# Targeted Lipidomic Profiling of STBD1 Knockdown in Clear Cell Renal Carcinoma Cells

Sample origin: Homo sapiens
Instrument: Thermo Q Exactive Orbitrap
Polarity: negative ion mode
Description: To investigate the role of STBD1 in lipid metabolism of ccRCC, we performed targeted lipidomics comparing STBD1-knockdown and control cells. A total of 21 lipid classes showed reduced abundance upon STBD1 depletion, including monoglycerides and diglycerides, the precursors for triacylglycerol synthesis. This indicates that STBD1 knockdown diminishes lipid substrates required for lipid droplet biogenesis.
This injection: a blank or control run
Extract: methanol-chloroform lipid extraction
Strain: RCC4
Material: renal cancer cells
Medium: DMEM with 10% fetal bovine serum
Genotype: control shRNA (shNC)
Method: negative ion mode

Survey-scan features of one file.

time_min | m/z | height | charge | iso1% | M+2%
1.02 | 431.211 | 2.3e4 | - | - | -
1.02 | 530.862 | 2.3e4 | - | - | -
1.02 | 298.246 | 2.2e4 | - | - | -
1.02 | 447.113 | 2.1e4 | - | - | -
1.02 | 335.223 | 1.9e4 | - | - | -
1.02 | 546.836 | 1.7e4 | - | - | -
1.02 | 428.839 | 1.5e4 | - | - | -
1.02 | 471.333 | 1.4e4 | - | - | -
1.02 | 538.062 | 1.3e4 | - | - | -
1.02 | 222.049 | 1.2e4 | - | - | -
1.02 | 357.184 | 1.1e4 | - | - | -
1.05 | 239.815 | 5.7e4 | - | - | -
1.05 | 240.813 | 4.0e4 | - | - | -
1.05 | 553.332 | 3.9e4 | - | - | -
1.05 | 439.355 | 3.1e4 | - | - | -
1.05 | 438.099 | 3.0e4 | - | - | -
1.05 | 236.820 | 2.6e4 | - | - | -
1.05 | 314.868 | 2.6e4 | - | - | -
1.05 | 340.867 | 1.7e4 | - | - | -
1.05 | 416.192 | 1.3e4 | - | - | -
1.08 | 550.223 | 6.9e4 | - | - | -
1.08 | 490.166 | 6.3e4 | 1 | 33 | -
1.08 | 212.911 | 5.7e4 | - | - | -
1.08 | 338.946 | 5.6e4 | - | - | -
1.08 | 294.951 | 5.2e4 | - | - | -
1.10 | 326.889 | 6.5e4 | - | - | -
1.10 | 223.841 | 3.2e4 | - | - | -
1.10 | 301.956 | 3.1e4 | - | - | -
1.10 | 259.927 | 2.8e4 | - | - | -
1.10 | 339.055 | 2.5e4 | - | - | -
1.10 | 362.876 | 1.5e4 | - | - | -
1.13 | 242.906 | 9.2e4 | - | - | -
1.13 | 216.854 | 6.3e4 | - | - | -
1.13 | 555.273 | 3.2e4 | 1 | 41 | -
1.13 | 394.297 | 2.5e4 | - | - | -
1.13 | 329.811 | 1.9e4 | - | - | -
1.13 | 664.066 | 1.8e4 | - | - | -
1.13 | 396.001 | 1.8e4 | - | - | -
1.13 | 267.197 | 1.3e4 | - | - | -
1.13 | 388.156 | 1.2e4 | - | - | -
1.13 | 271.909 | 1.1e4 | - | - | -
1.16 | 447.973 | 6.2e4 | - | - | -
1.16 | 458.001 | 3.5e4 | - | - | -
1.16 | 449.969 | 2.8e4 | 1 | 44 | -
1.16 | 213.819 | 1.7e4 | - | - | -
1.16 | 216.934 | 1.7e4 | - | - | -
1.16 | 215.817 | 1.3e4 | - | - | -
1.16 | 217.854 | 1.3e4 | - | - | -
1.16 | 413.004 | 1.2e4 | - | - | -
1.19 | 202.857 | 7.4e4 | - | - | -
1.19 | 353.201 | 4.7e4 | - | - | -
1.19 | 328.811 | 4.2e4 | - | - | -
1.19 | 260.899 | 2.8e4 | - | - | -
1.19 | 303.899 | 2.7e4 | 1 | 33 | -
1.19 | 248.984 | 2.4e4 | - | - | -
1.19 | 274.896 | 2.1e4 | 1 | 28 | -
1.19 | 437.944 | 1.9e4 | - | - | -
1.19 | 208.098 | 1.8e4 | - | - | -
1.19 | 439.941 | 1.4e4 | - | - | -
1.19 | 415.882 | 1.3e4 | - | - | -
1.19 | 223.798 | 1.0e4 | - | - | -
1.21 | 417.876 | 8.1e4 | 1 | 34 | -
1.21 | 215.846 | 5.5e4 | - | - | -
1.21 | 397.227 | 3.0e4 | - | - | -
1.21 | 243.914 | 2.3e4 | - | - | -
1.21 | 300.785 | 2.0e4 | - | - | -
1.21 | 258.872 | 1.2e4 | - | - | -
1.24 | 257.049 | 8.1e4 | - | - | -
1.24 | 498.263 | 5.5e4 | 1 | 27 | -
1.24 | 299.777 | 4.8e4 | 1 | 34 | 12
1.24 | 653.302 | 4.6e4 | 1 | 40 | -
1.24 | 201.849 | 4.0e4 | 1 | 14 | 21
1.24 | 277.145 | 2.8e4 | - | - | -
1.24 | 243.906 | 2.4e4 | - | - | -
1.24 | 256.192 | 2.0e4 | - | - | -
1.24 | 327.889 | 1.8e4 | - | - | -
1.24 | 240.911 | 1.0e4 | - | - | -
1.27 | 259.901 | 8.0e4 | 1 | 9 | -
1.27 | 526.258 | 4.8e4 | 1 | 25 | -
1.27 | 286.052 | 2.0e4 | - | - | -
1.27 | 485.349 | 1.2e4 | - | - | -
1.29 | 400.939 | 2.4e4 | 1 | 36 | -
1.29 | 233.155 | 2.3e4 | - | - | -
1.29 | 244.849 | 1.3e4 | - | - | -
1.32 | 312.837 | 5.6e4 | 1 | 23 | 9
1.32 | 228.854 | 3.0e4 | - | - | -
1.32 | 298.894 | 2.7e4 | - | - | -
1.32 | 343.228 | 2.2e4 | - | - | -
1.32 | 270.208 | 1.8e4 | - | - | -
1.32 | 219.833 | 1.8e4 | - | - | -
1.32 | 319.228 | 1.2e4 | - | - | -
1.35 | 256.906 | 3.6e4 | - | - | -
1.35 | 612.332 | 2.2e4 | 1 | 45 | -
1.35 | 737.142 | 2.0e4 | - | - | -
1.35 | 206.950 | 2.0e4 | - | - | -
1.35 | 295.228 | 1.9e4 | - | - | -
1.35 | 316.699 | 1.7e4 | - | - | -
1.35 | 216.846 | 1.5e4 | - | - | -
1.35 | 319.818 | 1.4e4 | - | - | -
1.35 | 374.894 | 1.3e4 | - | - | -
1.35 | 571.290 | 1.2e4 | - | - | -
1.38 | 524.279 | 7.4e4 | 1 | 31 | -
1.38 | 293.870 | 1.6e4 | - | - | -
1.38 | 511.962 | 1.6e4 | 3 | 80 | -
1.38 | 345.244 | 1.3e4 | - | - | -
1.38 | 450.263 | 1.1e4 | - | - | -
1.40 | 552.274 | 6.5e4 | 1 | 36 | -
1.40 | 597.306 | 4.4e4 | 1 | 35 | -
1.40 | 337.206 | 4.0e4 | - | - | -
1.40 | 521.992 | 3.2e4 | 1 | 33 | 46
1.40 | 538.316 | 2.7e4 | - | - | -
1.40 | 287.904 | 2.0e4 | - | - | -
1.40 | 220.846 | 1.5e4 | - | - | -
1.40 | 256.874 | 1.3e4 | - | - | -
1.40 | 513.960 | 1.2e4 | - | - | -
1.43 | 500.279 | 1.1e5 | 1 | 29 | -
1.43 | 588.332 | 2.2e4 | 1 | 41 | -
1.43 | 234.820 | 2.0e4 | - | - | -
1.43 | 225.798 | 1.6e4 | - | - | -
1.43 | 329.847 | 1.6e4 | - | - | -
1.43 | 321.814 | 1.5e4 | - | - | -
1.43 | 244.953 | 1.3e4 | - | - | -
1.43 | 407.188 | 1.1e4 | - | - | -
1.46 | 483.274 | 2.1e4 | - | - | -
1.46 | 564.331 | 2.0e4 | 1 | 35 | -
1.46 | 522.285 | 2.0e4 | - | - | -
1.46 | 277.875 | 1.3e4 | - | - | -
1.46 | 516.333 | 1.1e4 | - | - | -
1.46 | 238.913 | 1.0e4 | - | - | -
1.49 | 528.274 | 9.3e4 | 1 | 33 | -
1.49 | 526.295 | 4.4e4 | 1 | 29 | -
1.49 | 381.232 | 2.7e4 | 1 | 26 | -
1.49 | 614.347 | 1.9e4 | 1 | 41 | -
1.49 | 476.279 | 1.7e4 | - | - | -
1.49 | 388.253 | 1.4e4 | - | - | -
1.49 | 217.901 | 1.1e4 | - | - | -
1.51 | 509.289 | 6.2e4 | 1 | 23 | -
1.51 | 736.139 | 4.3e4 | - | - | -
1.54 | 526.316 | 4.8e4 | 1 | 31 | -
1.54 | 554.290 | 3.7e4 | 1 | 24 | -
1.54 | 409.237 | 2.2e4 | - | - | -
1.54 | 250.145 | 1.6e4 | - | - | -
1.56 | 425.259 | 1.9e4 | - | - | -
1.56 | 202.982 | 1.5e4 | - | - | -
1.59 | 249.150 | 1.8e4 | - | - | -
1.59 | 504.274 | 1.1e4 | - | - | -
1.60 | 559.375 | 1.6e4 | - | - | -
1.62 | 502.295 | 2.1e4 | 1 | 39 | -
1.62 | 284.224 | 1.1e4 | - | - | -
1.64 | 243.953 | 9.9e4 | - | - | -
1.64 | 205.839 | 2.6e4 | - | - | -
1.64 | 489.278 | 1.2e4 | - | - | -
1.67 | 321.211 | 2.2e4 | - | - | -
1.67 | 520.911 | 1.1e4 | - | - | -
1.68 | 473.283 | 1.1e5 | 1 | 28 | -
1.68 | 530.289 | 1.6e4 | - | - | -
1.68 | 590.347 | 1.2e4 | - | - | -
1.71 | 650.405 | 1.6e4 | 1 | 37 | -
1.74 | 436.060 | 2.9e4 | - | - | -
1.74 | 426.031 | 2.7e4 | - | - | -
1.74 | 428.028 | 2.4e4 | - | - | -
1.77 | 608.319 | 2.1e4 | - | - | -
1.77 | 384.089 | 1.9e4 | - | - | -
1.79 | 257.819 | 2.5e4 | - | - | -
1.79 | 229.108 | 1.7e4 | - | - | -
1.79 | 207.931 | 1.4e4 | - | - | -
1.79 | 272.232 | 1.2e4 | - | - | -
1.82 | 699.337 | 4.8e4 | - | - | -
1.82 | 480.310 | 3.1e4 | - | - | -
1.82 | 373.275 | 2.5e4 | - | - | -
1.82 | 255.197 | 2.4e4 | - | - | -
1.82 | 743.303 | 2.3e4 | - | - | -
1.82 | 723.318 | 2.1e4 | - | - | -
1.82 | 267.848 | 2.1e4 | - | - | -
1.82 | 260.916 | 1.6e4 | - | - | -
1.82 | 299.186 | 1.5e4 | - | - | -
1.85 | 687.368 | 1.0e5 | 1 | 52 | -
1.85 | 573.343 | 6.9e4 | - | - | -
1.85 | 631.349 | 6.7e4 | 1 | 43 | 28
1.85 | 1101.782 | 6.5e4 | 1 | 53 | -
1.85 | 703.349 | 5.9e4 | 1 | 35 | -
1.85 | 260.922 | 3.9e4 | - | - | -
1.85 | 341.234 | 3.5e4 | - | - | -
1.85 | 823.343 | 3.4e4 | 1 | 63 | -
1.85 | 248.687 | 3.2e4 | - | - | -
1.85 | 725.339 | 3.2e4 | - | - | -
1.85 | 839.323 | 3.2e4 | - | - | -
1.85 | 590.381 | 3.0e4 | - | - | -
1.85 | 249.261 | 3.0e4 | - | - | -
1.85 | 571.378 | 2.5e4 | - | - | -
1.85 | 260.612 | 2.3e4 | - | - | -
1.85 | 891.331 | 2.2e4 | - | - | -
1.85 | 708.359 | 2.1e4 | - | - | -
1.85 | 594.342 | 2.0e4 | - | - | -
1.85 | 211.097 | 1.9e4 | - | - | -
1.85 | 330.899 | 1.8e4 | - | - | -
1.85 | 231.917 | 1.8e4 | - | - | -
1.85 | 207.139 | 1.8e4 | - | - | -
1.85 | 713.309 | 1.7e4 | - | - | -
1.85 | 270.216 | 1.6e4 | - | - | -
